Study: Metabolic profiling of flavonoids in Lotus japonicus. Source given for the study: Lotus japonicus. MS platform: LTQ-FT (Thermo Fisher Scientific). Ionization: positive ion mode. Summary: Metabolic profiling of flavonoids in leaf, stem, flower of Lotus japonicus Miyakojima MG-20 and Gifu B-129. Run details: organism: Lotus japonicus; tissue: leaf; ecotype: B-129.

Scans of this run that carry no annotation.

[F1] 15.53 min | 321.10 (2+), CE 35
383.11 100
512.15 74
383.10 28
552.14 16
512.14 15
513.15 12
423.10 10
384.11 10
191.55 9
312.59 7
289.58 6
256.07 5
256.58 5

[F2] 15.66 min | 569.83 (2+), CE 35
541.30 100
541.81 60
541.29 20
542.31 19
561.32 17
541.80 12
561.82 10
270.65 7
539.33 6
872.46 4
270.65 4
561.31 4

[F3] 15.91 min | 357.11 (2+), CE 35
292.59 100
437.12 84
584.17 73
566.16 54
624.16 45
495.12 38
283.58 31
455.13 26
292.59 19
437.11 18
585.17 16
606.15 16
293.09 14
567.16 14
325.59 13
584.16 12
450.10 11
495.11 10
283.58 9
438.12 8
566.15 8
496.13 8

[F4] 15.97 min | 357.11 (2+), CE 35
437.12 100
292.59 100
584.17 83
566.16 57
624.16 52
495.12 49
283.58 42
455.13 26
437.11 23
325.59 21
292.59 19
293.09 17
585.17 13
606.15 12
438.12 12
625.17 11
495.11 11
477.11 11
275.07 11
284.08 11
283.58 10
426.10 10

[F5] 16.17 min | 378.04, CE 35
309.00 100
308.00 84
310.00 74
367.08 30
309.00 24
102.18 19
311.56 19
226.06 19
148.21 18
251.13 17
97.19 16
198.16 16
193.63 16
335.54 14
360.05 14
202.39 14
234.33 14
90.52 14
160.38 14
284.76 14
136.48 14
266.68 14

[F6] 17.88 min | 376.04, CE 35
308.00 100
308.00 19
154.00 5

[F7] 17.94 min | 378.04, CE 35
310.00 100
309.00 91
308.00 73
309.99 39
308.00 32
155.00 16
154.50 15
154.00 13

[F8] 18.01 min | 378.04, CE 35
309.00 100
310.00 92
308.00 77
309.99 40
308.00 38
154.50 17
155.00 16
154.00 15
281.10 5

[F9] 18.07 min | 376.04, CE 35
308.00 100
308.00 19
154.00 5

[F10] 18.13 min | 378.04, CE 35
308.00 100
309.00 85
310.00 71
308.00 42
309.99 30
154.00 17
154.50 14
155.00 13
281.10 4

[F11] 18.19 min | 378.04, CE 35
309.00 100
310.00 86
308.00 65
309.99 38
308.00 34
154.50 19
155.00 15
154.00 14
103.00 4

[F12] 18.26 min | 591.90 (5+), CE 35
678.10 100
574.05 83
678.35 81
737.72 77
737.38 70
738.05 70
644.32 70
1558.38 64
1926.67 60
1828.76 57
1948.60 55
1188.13 50
230.60 46
1050.39 46
202.35 44
209.57 44
1379.54 43
1285.97 42
331.06 41
224.01 40
876.77 39
1005.07 39
